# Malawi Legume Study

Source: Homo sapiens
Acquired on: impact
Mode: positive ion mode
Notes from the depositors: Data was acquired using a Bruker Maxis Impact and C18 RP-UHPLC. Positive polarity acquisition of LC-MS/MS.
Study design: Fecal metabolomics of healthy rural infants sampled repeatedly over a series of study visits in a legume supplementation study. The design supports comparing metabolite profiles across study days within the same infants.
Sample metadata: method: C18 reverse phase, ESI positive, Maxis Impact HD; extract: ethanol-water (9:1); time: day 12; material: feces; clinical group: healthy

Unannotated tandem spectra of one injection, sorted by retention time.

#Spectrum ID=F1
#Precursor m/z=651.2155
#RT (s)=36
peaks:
337.1037 / 999 | 338.1127 / 198 | 339.1040 / 108 | 337.0605 / 105 | 412.6765 / 100 | 551.0003 / 90
309.0241 / 85 | 548.4115 / 80 | 465.9196 / 74 | 220.9894 / 72

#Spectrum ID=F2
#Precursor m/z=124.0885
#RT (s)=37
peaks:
124.0884 / 999 | 105.9233 / 51

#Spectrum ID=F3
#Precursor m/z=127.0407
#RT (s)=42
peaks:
127.0386 / 999 | 84.9601 / 227 | 120.9815 / 72 | 102.9689 / 46 | 111.8774 / 27 | 104.0236 / 25
99.0857 / 22 | 84.0479 / 21 | 118.9559 / 19 | 90.0148 / 17

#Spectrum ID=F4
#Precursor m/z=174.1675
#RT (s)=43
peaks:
156.1400 / 999 | 150.0167 / 323 | 174.1678 / 284 | 114.0930 / 195 | 157.1426 / 168 | 167.9459 / 155
165.0129 / 115 | 123.1192 / 109 | 83.0527 / 96 | 138.0301 / 86

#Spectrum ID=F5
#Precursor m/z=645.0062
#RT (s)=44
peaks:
296.9938 / 999 | 221.1068 / 912 | 540.5201 / 652 | 273.9016 / 608 | 496.1434 / 608 | 312.9736 / 586
346.8807 / 586 | 543.1002 / 586 | 545.4993 / 586 | 525.8770 / 565

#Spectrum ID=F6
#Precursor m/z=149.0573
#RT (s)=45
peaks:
149.0598 / 999 | 105.0342 / 170 | 130.0089 / 82 | 119.9950 / 48 | 107.0721 / 37 | 95.0469 / 35
130.0853 / 32 | 121.9956 / 29 | 131.9734 / 26

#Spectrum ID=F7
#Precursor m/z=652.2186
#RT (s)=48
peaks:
337.1052 / 999 | 338.1105 / 221 | 322.0983 / 104 | 555.1346 / 100 | 412.9959 / 75 | 311.8143 / 71
337.0402 / 71 | 357.0300 / 69 | 286.9099 / 65 | 505.9646 / 60

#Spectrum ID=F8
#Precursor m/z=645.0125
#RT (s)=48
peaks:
645.0193 / 999 | 227.9063 / 703 | 472.8177 / 457 | 583.0191 / 420 | 139.0210 / 370 | 408.8282 / 370
385.9250 / 358 | 429.9109 / 333 | 465.8802 / 333 | 467.0454 / 333

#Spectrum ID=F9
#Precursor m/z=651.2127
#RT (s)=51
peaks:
337.1038 / 999 | 338.1057 / 219 | 337.0609 / 107 | 553.8422 / 81 | 337.0071 / 69 | 450.3677 / 62
339.1115 / 56 | 444.9188 / 55 | 185.0503 / 53 | 463.9696 / 51

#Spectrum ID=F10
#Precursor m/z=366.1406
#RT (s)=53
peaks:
366.1428 / 999 | 248.8940 / 387 | 303.0461 / 357 | 321.9290 / 357 | 269.0672 / 336 | 185.9829 / 265
337.2165 / 265 | 155.0601 / 245 | 251.1491 / 245 | 324.9385 / 234

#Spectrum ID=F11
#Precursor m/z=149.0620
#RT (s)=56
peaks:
149.0590 / 999 | 105.0335 / 211 | 79.0222 / 66 | 96.9999 / 64 | 122.0183 / 51 | 132.0045 / 45
85.0276 / 41 | 130.9662 / 41

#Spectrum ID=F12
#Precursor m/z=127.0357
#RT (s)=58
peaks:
127.0385 / 999 | 84.9605 / 193 | 116.0035 / 67 | 97.9920 / 43 | 105.0045 / 39 | 100.0732 / 34
117.9306 / 29

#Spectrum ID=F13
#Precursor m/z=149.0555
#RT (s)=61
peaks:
105.0348 / 999 | 130.9645 / 612 | 122.0194 / 600 | 130.0855 / 537 | 134.0408 / 450 | 98.9889 / 412
121.0367 / 400 | 123.8931 / 275 | 128.9612 / 212 | 139.0016 / 212

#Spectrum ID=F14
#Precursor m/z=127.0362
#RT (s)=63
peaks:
127.0391 / 999 | 84.9585 / 219 | 102.9708 / 101 | 124.8623 / 60 | 84.0455 / 49 | 109.0315 / 28

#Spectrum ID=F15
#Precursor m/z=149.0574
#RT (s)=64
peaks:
149.0609 / 999 | 105.0336 / 362 | 138.0316 / 63 | 84.9611 / 50

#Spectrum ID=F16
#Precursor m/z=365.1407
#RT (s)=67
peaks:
365.1363 / 999 | 265.0126 / 118 | 176.1366 / 114 | 286.0357 / 101 | 262.0584 / 94 | 279.1049 / 87
185.9486 / 83 | 224.2800 / 73 | 263.0226 / 73 | 259.9926 / 59

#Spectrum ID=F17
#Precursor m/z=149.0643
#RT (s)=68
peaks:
105.0372 / 999 | 106.0361 / 765 | 132.0034 / 744 | 112.9541 / 574 | 130.0061 / 489 | 106.0215 / 425

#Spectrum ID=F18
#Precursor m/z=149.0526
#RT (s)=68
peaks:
105.0321 / 999 | 84.0460 / 434 | 98.9826 / 434 | 132.1000 / 420 | 98.9979 / 391 | 95.0400 / 362
131.0867 / 347 | 130.9623 / 333 | 121.0280 / 319 | 122.0211 / 261

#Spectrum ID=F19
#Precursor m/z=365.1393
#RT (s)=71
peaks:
365.1345 / 999 | 321.1317 / 90 | 201.0086 / 87 | 303.1006 / 84 | 256.0483 / 79 | 285.9536 / 76
339.9139 / 71 | 82.0587 / 68 | 162.9678 / 68 | 329.1074 / 68

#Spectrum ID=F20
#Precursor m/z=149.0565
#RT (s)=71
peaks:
149.0599 / 999 | 105.0334 / 102 | 77.0415 / 50 | 97.9935 / 44 | 123.9868 / 44 | 131.9800 / 42
122.0216 / 38 | 119.0154 / 36 | 130.0023 / 35 | 100.0431 / 30

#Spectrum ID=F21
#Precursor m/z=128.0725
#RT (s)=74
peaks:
128.0692 / 999 | 113.0303 / 469

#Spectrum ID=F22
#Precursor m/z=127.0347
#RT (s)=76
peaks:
84.9595 / 999 | 102.9703 / 614 | 114.0435 / 230 | 85.0517 / 184 | 116.9662 / 144 | 120.9810 / 144
109.0275 / 126

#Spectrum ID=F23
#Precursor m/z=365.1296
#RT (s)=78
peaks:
365.1344 / 999 | 243.1012 / 168 | 175.1413 / 117 | 321.2106 / 107 | 271.0995 / 101 | 136.9935 / 97
263.0826 / 97 | 320.2000 / 97 | 350.9365 / 97 | 337.2065 / 94

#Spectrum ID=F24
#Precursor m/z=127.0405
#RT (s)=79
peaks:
127.0394 / 999 | 84.9604 / 171 | 102.9685 / 69 | 97.0282 / 60 | 99.0436 / 43 | 98.9893 / 34

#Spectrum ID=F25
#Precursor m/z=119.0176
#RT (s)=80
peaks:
103.9962 / 999 | 115.0020 / 866 | 96.9914 / 766 | 84.0655 / 533

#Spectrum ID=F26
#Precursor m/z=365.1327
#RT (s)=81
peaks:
365.1353 / 999 | 262.7094 / 110 | 136.0084 / 84 | 233.0853 / 69 | 330.0126 / 69 | 306.2426 / 61
363.2422 / 61 | 363.2852 / 61 | 219.0871 / 59 | 228.0593 / 59

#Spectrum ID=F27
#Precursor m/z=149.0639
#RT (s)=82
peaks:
149.0613 / 999 | 105.0318 / 99 | 106.0361 / 38 | 144.9748 / 38 | 130.0856 / 34

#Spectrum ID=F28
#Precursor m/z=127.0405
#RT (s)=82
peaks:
127.0390 / 999 | 84.9599 / 377 | 102.9711 / 107 | 120.9807 / 77 | 116.0208 / 31 | 108.0484 / 30
100.9912 / 29 | 88.0217 / 26

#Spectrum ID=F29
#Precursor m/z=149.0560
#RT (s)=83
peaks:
128.0472 / 999 | 89.0801 / 868 | 105.0334 / 841 | 122.0396 / 841 | 79.0554 / 683 | 132.0009 / 631
84.9587 / 605 | 130.0889 / 552

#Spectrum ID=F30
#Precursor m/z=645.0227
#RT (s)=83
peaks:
645.0209 / 999 | 388.8731 / 539 | 453.8592 / 500 | 298.9505 / 487 | 548.0664 / 487 | 598.3031 / 460
285.1767 / 421 | 601.4600 / 421 | 348.4209 / 394 | 411.4903 / 381

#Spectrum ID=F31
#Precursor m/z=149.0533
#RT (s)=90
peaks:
105.0376 / 999 | 131.9846 / 699 | 116.0371 / 649 | 78.9992 / 599 | 130.0877 / 599 | 135.0354 / 574
122.0166 / 424

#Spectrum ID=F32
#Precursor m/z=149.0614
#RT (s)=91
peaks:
149.0580 / 999 | 105.0336 / 367 | 126.0409 / 109 | 129.9778 / 77 | 109.0765 / 74 | 110.9633 / 69
132.0067 / 59 | 126.9243 / 57 | 97.9928 / 55 | 88.9518 / 47

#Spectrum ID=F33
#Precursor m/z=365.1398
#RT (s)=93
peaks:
365.1349 / 999 | 236.0361 / 103 | 313.0748 / 88 | 274.9748 / 85 | 202.9429 / 82 | 301.0250 / 76
303.1488 / 76 | 82.0479 / 73 | 358.3772 / 73 | 222.0003 / 70

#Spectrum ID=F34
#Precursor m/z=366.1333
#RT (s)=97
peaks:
238.9558 / 999 | 349.2677 / 967 | 354.3618 / 967 | 358.9345 / 967 | 309.9156 / 936 | 201.0981 / 905
213.1655 / 781 | 339.2029 / 718 | 342.9182 / 655 | 149.1301 / 624

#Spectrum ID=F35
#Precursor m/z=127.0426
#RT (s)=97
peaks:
127.0395 / 999 | 84.9608 / 469 | 105.0712 / 136 | 102.9723 / 78 | 121.0341 / 72

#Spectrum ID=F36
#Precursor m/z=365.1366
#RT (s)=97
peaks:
365.1389 / 999 | 337.1999 / 127 | 343.8830 / 96 | 308.9252 / 86 | 328.0867 / 81 | 117.0942 / 77
275.2005 / 72 | 86.0977 / 67 | 336.9189 / 65 | 250.9689 / 62

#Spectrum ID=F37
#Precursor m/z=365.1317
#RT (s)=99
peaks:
337.2080 / 999 | 310.1399 / 839 | 257.0449 / 659 | 251.0710 / 639 | 357.2006 / 619 | 283.0409 / 599
323.8945 / 559 | 109.1024 / 539 | 336.9092 / 520 | 318.1980 / 479

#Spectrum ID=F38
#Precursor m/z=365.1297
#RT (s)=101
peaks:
219.1301 / 999 | 281.0152 / 999 | 286.9905 / 970 | 346.0005 / 941 | 360.8605 / 913 | 261.9581 / 856
199.0170 / 827 | 315.8907 / 827 | 278.0448 / 799 | 229.0426 / 742

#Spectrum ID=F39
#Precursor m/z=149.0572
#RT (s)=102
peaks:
149.0591 / 999 | 105.0321 / 83 | 132.1014 / 62 | 132.0057 / 55 | 127.0135 / 51 | 130.0872 / 44
105.9586 / 42 | 121.1029 / 42 | 139.9790 / 37 | 84.0447 / 36

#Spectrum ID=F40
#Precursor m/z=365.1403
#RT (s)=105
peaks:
365.1384 / 999 | 156.1365 / 127 | 297.2167 / 95 | 358.8991 / 95 | 254.9836 / 92 | 323.8279 / 89
169.9860 / 83 | 124.9896 / 71 | 357.2211 / 65 | 177.0127 / 59

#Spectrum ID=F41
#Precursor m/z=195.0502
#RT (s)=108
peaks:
135.0441 / 999 | 176.0373 / 267 | 161.0627 / 224 | 180.0735 / 215 | 134.8496 / 207 | 135.0691 / 207
190.0429 / 207 | 136.1074 / 181

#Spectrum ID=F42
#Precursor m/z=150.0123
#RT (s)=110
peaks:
122.0196 / 999 | 132.0017 / 897 | 105.0375 / 735 | 146.0348 / 617 | 107.0214 / 382 | 106.0345 / 338
89.0612 / 265

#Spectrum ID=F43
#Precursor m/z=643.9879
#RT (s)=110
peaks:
543.9581 / 999 | 388.9148 / 956 | 435.9903 / 890 | 641.0129 / 825 | 459.5385 / 782 | 522.4855 / 739
265.9228 / 716 | 431.3880 / 608 | 563.8224 / 608 | 331.1671 / 586

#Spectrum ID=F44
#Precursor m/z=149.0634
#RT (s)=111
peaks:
149.0598 / 999 | 105.0288 / 107 | 93.0185 / 75 | 137.0442 / 69 | 90.0149 / 63 | 99.0010 / 59
114.0200 / 59 | 106.9622 / 50

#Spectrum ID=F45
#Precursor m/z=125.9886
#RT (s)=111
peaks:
84.9613 / 999 | 102.9709 / 193

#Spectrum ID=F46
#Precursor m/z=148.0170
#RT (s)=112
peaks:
105.0296 / 999 | 125.0448 / 470 | 128.9663 / 426 | 130.0575 / 397 | 124.0175 / 353 | 139.0200 / 353
97.9904 / 294 | 130.0827 / 279

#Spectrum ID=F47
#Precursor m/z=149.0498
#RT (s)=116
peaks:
105.0349 / 999 | 132.0087 / 607 | 106.0362 / 417 | 93.0694 / 266

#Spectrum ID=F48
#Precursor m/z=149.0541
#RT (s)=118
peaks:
105.0349 / 999 | 88.0781 / 363 | 130.0846 / 355 | 122.0238 / 239 | 138.0325 / 190 | 131.0908 / 165
131.9973 / 149

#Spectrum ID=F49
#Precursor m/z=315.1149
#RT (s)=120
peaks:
149.0596 / 999 | 150.0641 / 215 | 105.0315 / 106 | 102.0965 / 71 | 193.9900 / 47 | 148.9966 / 42
253.1390 / 41 | 240.8971 / 35 | 190.9614 / 34

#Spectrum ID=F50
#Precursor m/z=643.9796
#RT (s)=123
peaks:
412.4032 / 999 | 267.8816 / 967 | 388.8571 / 967 | 426.3256 / 935 | 417.0866 / 903 | 454.0017 / 870
197.1343 / 838 | 546.8970 / 806 | 568.1554 / 806 | 595.8031 / 806

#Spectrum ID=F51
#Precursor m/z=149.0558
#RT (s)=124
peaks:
149.0594 / 999 | 105.0329 / 358 | 133.0178 / 97 | 107.0216 / 83 | 126.0320 / 62 | 146.0344 / 48
118.9820 / 42 | 147.0345 / 39 | 147.1381 / 37

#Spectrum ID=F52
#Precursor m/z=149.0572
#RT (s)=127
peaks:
149.0599 / 999 | 105.0353 / 166 | 84.9577 / 58 | 144.9554 / 54 | 130.0074 / 45

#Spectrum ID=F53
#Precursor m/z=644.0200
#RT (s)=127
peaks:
224.1033 / 999 | 285.0883 / 969 | 455.9782 / 939 | 298.9330 / 908 | 513.9800 / 908 | 432.8392 / 878
467.0117 / 848 | 533.8137 / 848 | 246.9879 / 818 | 519.3405 / 818

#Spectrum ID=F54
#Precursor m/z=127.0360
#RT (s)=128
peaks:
127.0392 / 999 | 84.9604 / 287 | 120.9819 / 70 | 102.9707 / 47 | 85.0996 / 37 | 82.0585 / 35

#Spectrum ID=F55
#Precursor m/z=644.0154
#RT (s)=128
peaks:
644.0080 / 999 | 410.9846 / 134 | 221.8093 / 117 | 607.2020 / 117 | 434.9647 / 114 | 224.0087 / 110
609.1291 / 96 | 218.0874 / 93 | 276.8927 / 93 | 325.0052 / 93

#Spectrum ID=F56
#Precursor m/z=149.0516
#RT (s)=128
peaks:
105.0338 / 999 | 128.0249 / 583 | 109.0633 / 541 | 77.0373 / 479 | 122.0186 / 458 | 131.0602 / 333

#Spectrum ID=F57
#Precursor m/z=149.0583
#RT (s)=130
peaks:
149.0601 / 999 | 105.0257 / 259 | 132.1029 / 126 | 146.0435 / 104 | 99.0015 / 96 | 130.0852 / 85
136.0472 / 82 | 143.0341 / 82 | 122.0194 / 68 | 139.9856 / 68

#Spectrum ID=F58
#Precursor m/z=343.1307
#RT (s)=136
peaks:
343.1329 / 999 | 164.0781 / 121 | 213.0778 / 108 | 182.9945 / 99 | 85.0730 / 79 | 166.9788 / 73
300.9419 / 70 | 140.9963 / 51 | 337.0373 / 51 | 161.0572 / 50

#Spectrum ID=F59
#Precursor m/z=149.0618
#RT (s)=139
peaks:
149.0598 / 999 | 105.0341 / 130 | 122.0207 / 74 | 107.0867 / 70 | 132.0023 / 62 | 106.0496 / 60

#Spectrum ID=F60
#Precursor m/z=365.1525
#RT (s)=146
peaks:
317.9025 / 999 | 293.1612 / 971 | 219.0275 / 856 | 269.0537 / 771 | 211.1705 / 714 | 233.0339 / 714
297.8719 / 714 | 330.9608 / 685 | 151.0968 / 657 | 296.9488 / 628
